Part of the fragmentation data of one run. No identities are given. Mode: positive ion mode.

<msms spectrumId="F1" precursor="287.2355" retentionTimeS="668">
<peak_mz>115.964 117.960 118.969 157.100 192.872 194.870 202.865 210.882 212.877 213.162 215.888 220.874 222.863 228.895 230.867 230.889 233.898 235.896 237.896 238.878 285.219 287.235</peak_mz>
<rel_int>999 274 285 322 663 624 259 821 445 339 617 316 369 543 389 713 566 450 258 479 711 674</rel_int>
</msms>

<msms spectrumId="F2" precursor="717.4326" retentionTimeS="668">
<peak_mz>258.093 272.114 370.225 632.380 633.384 634.378 636.377 650.389 651.397 652.389 653.388 654.382 668.402 669.406 670.401 674.397 676.404 678.405 694.419 695.424 696.413 697.420</peak_mz>
<rel_int>232 425 264 999 556 856 313 611 398 671 264 351 377 325 523 240 811 483 924 419 478 223</rel_int>
</msms>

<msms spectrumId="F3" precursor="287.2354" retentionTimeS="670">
<peak_mz>107.085 115.963 117.959 159.118 192.872 194.868 198.143 202.869 210.883 212.880 215.890 217.883 221.864 222.861 228.896 230.887 232.866 233.898 235.895 238.876 285.221 287.234</peak_mz>
<rel_int>268 661 465 255 734 468 265 485 482 508 387 526 315 288 538 400 303 609 553 277 999 607</rel_int>
</msms>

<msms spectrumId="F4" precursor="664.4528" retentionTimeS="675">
<peak_mz>112.092 137.092 149.097 171.039 247.211 311.287 334.235 342.236 345.298 352.252 396.212 425.344 439.223 495.263 496.269 497.273 551.324 599.678 607.386 620.423 621.427 664.451</peak_mz>
<rel_int>34 36 35 35 34 67 38 36 36 50 62 43 38 97 62 34 40 34 51 35 43 999</rel_int>
</msms>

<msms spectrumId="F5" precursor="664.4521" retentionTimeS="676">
<peak_mz>96.056 133.086 145.057 179.142 202.096 323.167 330.234 334.249 352.249 420.207 438.225 495.261 497.270 551.321 607.389 620.427 621.435 622.427 646.625 661.545 662.447 664.451</peak_mz>
<rel_int>45 48 49 47 46 57 47 84 179 65 51 196 53 126 118 113 57 113 48 52 89 999</rel_int>
</msms>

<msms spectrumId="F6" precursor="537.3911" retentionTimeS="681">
<peak_mz>62.996 95.082 106.099 116.069 149.131 163.022 163.151 170.055 175.017 200.968 221.129 256.269 274.269 280.861 305.169 311.292 318.794 325.232 335.787 369.200 535.318 537.393</peak_mz>
<rel_int>40 46 47 42 43 34 34 34 142 36 35 43 55 39 35 43 35 46 37 41 207 999</rel_int>
</msms>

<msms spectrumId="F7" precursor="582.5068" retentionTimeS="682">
<peak_mz>97.103 107.085 109.100 111.115 121.100 135.116 137.133 163.148 225.091 233.225 251.237 280.265 312.252 326.267 327.272 340.284 344.278 345.281 475.994 558.016 579.350 580.352</peak_mz>
<rel_int>114 158 145 145 243 148 136 108 125 371 213 141 112 999 262 119 285 167 102 489 112 99</rel_int>
</msms>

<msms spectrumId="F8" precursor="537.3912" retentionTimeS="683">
<peak_mz>107.086 109.103 117.019 175.016 184.033 193.023 197.131 201.016 212.235 256.263 264.267 268.256 268.298 281.116 298.294 299.253 311.294 336.801 363.799 501.454 535.324 537.392</peak_mz>
<rel_int>30 27 32 128 25 29 27 25 31 70 32 51 25 30 25 26 59 37 28 25 183 999</rel_int>
</msms>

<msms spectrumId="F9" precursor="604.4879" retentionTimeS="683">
<peak_mz>89.114 121.103 135.119 159.114 165.166 177.126 177.161 234.957 261.048 266.251 281.259 283.260 318.074 334.237 348.253 383.324 547.466 571.898 601.462 602.320 602.468 604.486</peak_mz>
<rel_int>82 60 54 60 69 53 55 60 56 69 67 51 54 70 135 60 55 58 149 56 97 999</rel_int>
</msms>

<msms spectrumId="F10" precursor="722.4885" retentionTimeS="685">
<peak_mz>91.054 307.104 383.134 439.200 440.208 480.153 495.264 496.265 497.271 498.270 551.325 552.329 553.334 607.387 607.464 608.391 609.393 663.450 664.453 665.458 685.430 696.414</peak_mz>
<rel_int>24 30 32 212 69 28 646 250 60 36 999 334 77 716 37 472 83 530 337 66 170 32</rel_int>
</msms>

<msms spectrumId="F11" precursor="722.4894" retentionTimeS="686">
<peak_mz>383.139 439.201 440.204 495.264 496.267 497.273 551.326 552.328 553.333 607.389 608.392 609.397 663.450 664.453 665.460 685.431</peak_mz>
<rel_int>34 149 46 899 251 67 999 388 71 939 484 122 761 374 74 141</rel_int>
</msms>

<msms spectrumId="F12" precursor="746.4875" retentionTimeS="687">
<peak_mz>84.045 383.137 439.202 440.204 495.264 496.268 497.271 551.327 552.329 553.333 607.388 608.391 609.394 663.451 664.453 665.454</peak_mz>
<rel_int>89 30 156 39 931 258 40 999 446 98 994 448 107 871 429 99</rel_int>
</msms>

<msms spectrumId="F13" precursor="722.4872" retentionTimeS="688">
<peak_mz>383.139 439.201 440.205 495.263 496.267 497.270 551.327 552.329 553.335 607.388 608.392 609.396 663.451 664.455 665.456 685.434 696.411</peak_mz>
<rel_int>22 163 59 889 270 45 952 368 52 999 414 140 652 331 82 150 21</rel_int>
</msms>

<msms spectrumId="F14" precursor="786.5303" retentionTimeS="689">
<peak_mz>78.020 97.074 123.092 124.087 125.087 127.086 389.242 439.208 495.264 551.323 552.330 553.333 607.389 608.397 609.392 663.451 664.453 665.469 783.530 783.880 784.531 784.847</peak_mz>
<rel_int>57 70 78 999 81 84 74 92 423 259 90 57 347 145 63 219 151 61 93 75 61 89</rel_int>
</msms>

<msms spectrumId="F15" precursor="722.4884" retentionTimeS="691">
<peak_mz>383.136 439.203 440.205 495.264 496.268 497.268 551.326 551.409 552.329 553.331 607.388 608.391 609.392 663.450 664.454 665.458 685.433</peak_mz>
<rel_int>28 165 33 896 207 46 999 24 366 78 819 363 90 640 290 67 143</rel_int>
</msms>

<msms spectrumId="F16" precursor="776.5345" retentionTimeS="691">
<peak_mz>111.092 114.091 116.075 117.089 157.105 342.223 389.249 438.284 439.203 495.264 496.269 496.327 497.277 551.326 552.328 553.333 607.389 608.389 663.451 664.452 665.454 679.456</peak_mz>
<rel_int>77 249 68 74 117 60 62 78 66 755 234 61 86 999 346 165 781 462 696 390 97 73</rel_int>
</msms>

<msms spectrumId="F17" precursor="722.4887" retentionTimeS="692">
<peak_mz>383.139 439.202 440.205 495.264 496.267 497.269 551.327 552.330 553.333 607.389 608.393 609.397 663.452 664.455 665.458 685.432</peak_mz>
<rel_int>27 149 49 859 249 42 999 339 65 968 397 100 691 281 91 144</rel_int>
</msms>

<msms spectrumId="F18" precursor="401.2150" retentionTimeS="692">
<peak_mz>115.963 115.987 116.971 121.099 147.120 206.972 208.041 211.044 230.059 248.070 249.072 250.071 271.107 314.021 326.151 344.661 345.174 352.675 353.184 353.670 354.174 354.681</peak_mz>
<rel_int>123 137 142 113 282 115 167 118 167 286 134 179 120 118 151 197 121 999 255 184 113 184</rel_int>
</msms>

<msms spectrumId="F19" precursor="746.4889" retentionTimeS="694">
<peak_mz>84.045 383.138 439.202 440.205 495.265 496.268 497.269 551.327 552.331 553.331 607.389 608.392 609.394 663.451 664.455 665.458</peak_mz>
<rel_int>80 34 161 49 923 278 42 951 385 85 999 428 79 723 406 83</rel_int>
</msms>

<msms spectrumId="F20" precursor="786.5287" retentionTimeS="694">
<peak_mz>123.091 124.036 124.087 125.084 439.199 495.262 496.265 551.326 552.332 553.317 607.391 608.390 609.393 663.449 664.172 664.459 665.457 750.514 783.523 784.198 784.525 784.863</peak_mz>
<rel_int>86 47 999 117 37 233 76 282 86 39 321 168 71 282 39 152 64 40 90 74 49 53</rel_int>
</msms>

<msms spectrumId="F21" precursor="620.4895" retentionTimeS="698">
<peak_mz>124.005 289.941 329.954 331.953 334.239 335.243 351.959 352.251 353.254 353.954 393.969 413.975 415.971 455.985 457.981 475.992 477.988 540.004 541.007 558.015 602.477 618.505</peak_mz>
<rel_int>72 73 58 121 360 78 66 266 73 68 227 169 169 198 77 204 448 999 97 330 63 248</rel_int>
</msms>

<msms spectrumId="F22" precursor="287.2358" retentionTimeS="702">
<peak_mz>95.084 105.070 115.964 117.959 147.115 192.872 202.866 204.869 210.884 212.879 213.163 215.891 217.882 220.871 222.862 228.891 230.888 233.902 235.897 238.877 285.219 287.233</peak_mz>
<rel_int>266 350 437 428 262 674 332 259 744 453 235 303 423 523 307 239 528 282 435 319 920 999</rel_int>
</msms>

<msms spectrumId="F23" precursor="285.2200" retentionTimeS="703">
<peak_mz>115.963 116.970 117.959 119.087 159.116 177.126 185.133 192.873 194.870 202.868 210.884 212.880 215.889 220.869 222.868 228.894 230.871 233.899 235.895 238.878 283.205 285.220</peak_mz>
<rel_int>717 315 473 327 412 305 458 891 357 842 595 440 684 456 331 672 322 554 369 482 334 999</rel_int>
</msms>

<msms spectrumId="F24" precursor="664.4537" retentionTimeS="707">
<peak_mz>117.094 124.008 165.094 331.205 345.165 396.212 438.227 439.204 495.266 496.270 497.261 550.982 551.327 552.325 553.332 563.383 607.389 608.392 620.419 621.428 622.421 664.452</peak_mz>
<rel_int>42 43 65 51 47 92 95 74 189 46 47 43 274 121 56 77 215 78 99 61 56 999</rel_int>
</msms>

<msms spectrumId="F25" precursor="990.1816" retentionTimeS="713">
<peak_mz>101.096 117.092 157.105 186.145 215.162 233.171 244.171 273.194 314.197 389.258 450.293 506.342 563.378 679.458 680.465 737.500 738.499 795.530 853.593 911.607 969.678 990.182</peak_mz>
<rel_int>65 221 85 71 101 86 65 103 82 76 65 69 89 204 66 93 76 90 136 74 76 999</rel_int>
</msms>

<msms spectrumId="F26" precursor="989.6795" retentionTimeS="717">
<peak_mz>87.081 101.092 117.088 157.126 178.119 186.125 206.140 215.147 233.170 291.763 360.325 545.360 621.423 624.080 661.474 679.470 719.496 737.502 738.506 854.574 911.616 989.685</peak_mz>
<rel_int>146 127 144 140 127 136 112 220 151 123 153 163 166 115 134 170 155 191 148 134 125 999</rel_int>
</msms>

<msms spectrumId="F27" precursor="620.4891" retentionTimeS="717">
<peak_mz>124.005 269.937 289.942 331.953 334.240 335.242 351.957 352.250 353.253 353.952 393.969 413.975 415.971 455.986 457.981 475.992 477.989 540.004 541.004 558.014 584.466 602.478</peak_mz>
<rel_int>76 57 87 97 341 54 107 175 52 69 210 167 134 168 69 222 336 999 145 278 57 67</rel_int>
</msms>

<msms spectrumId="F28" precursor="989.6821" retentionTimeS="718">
<peak_mz>87.046 157.118 177.116 186.123 206.140 215.148 223.141 235.157 331.207 389.243 445.271 562.355 564.393 621.410 679.453 737.495 738.514 853.578 911.635 969.666 981.015 989.681</peak_mz>
<rel_int>183 122 144 274 162 124 132 300 146 219 136 126 173 152 225 240 242 211 189 126 134 999</rel_int>
</msms>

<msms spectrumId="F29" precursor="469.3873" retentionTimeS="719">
<peak_mz>107.088 108.053 115.964 116.069 136.024 146.060 171.003 185.048 199.023 212.145 213.090 233.187 236.104 264.224 287.225 301.116 361.783 466.530 467.182 467.440 467.540 469.384</peak_mz>
<rel_int>105 141 89 86 83 105 113 86 99 105 118 118 89 92 97 136 96 144 87 102 204 999</rel_int>
</msms>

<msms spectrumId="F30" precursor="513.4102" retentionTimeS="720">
<peak_mz>95.084 111.116 114.089 177.126 195.083 203.141 212.145 220.176 225.114 241.084 243.261 256.266 269.266 284.270 287.235 307.245 309.857 359.025 502.866 511.358 511.389 513.411</peak_mz>
<rel_int>105 125 137 95 120 99 107 109 127 101 105 135 118 240 112 99 107 99 99 168 97 999</rel_int>
</msms>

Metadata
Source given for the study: environmental samples
MS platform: maXis
Study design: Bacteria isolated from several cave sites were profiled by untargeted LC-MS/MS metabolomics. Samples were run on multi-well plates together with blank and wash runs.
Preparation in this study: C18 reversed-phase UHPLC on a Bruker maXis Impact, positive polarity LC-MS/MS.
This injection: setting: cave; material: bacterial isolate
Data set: Cave Bacteria Metabolic Profiling
MassIVE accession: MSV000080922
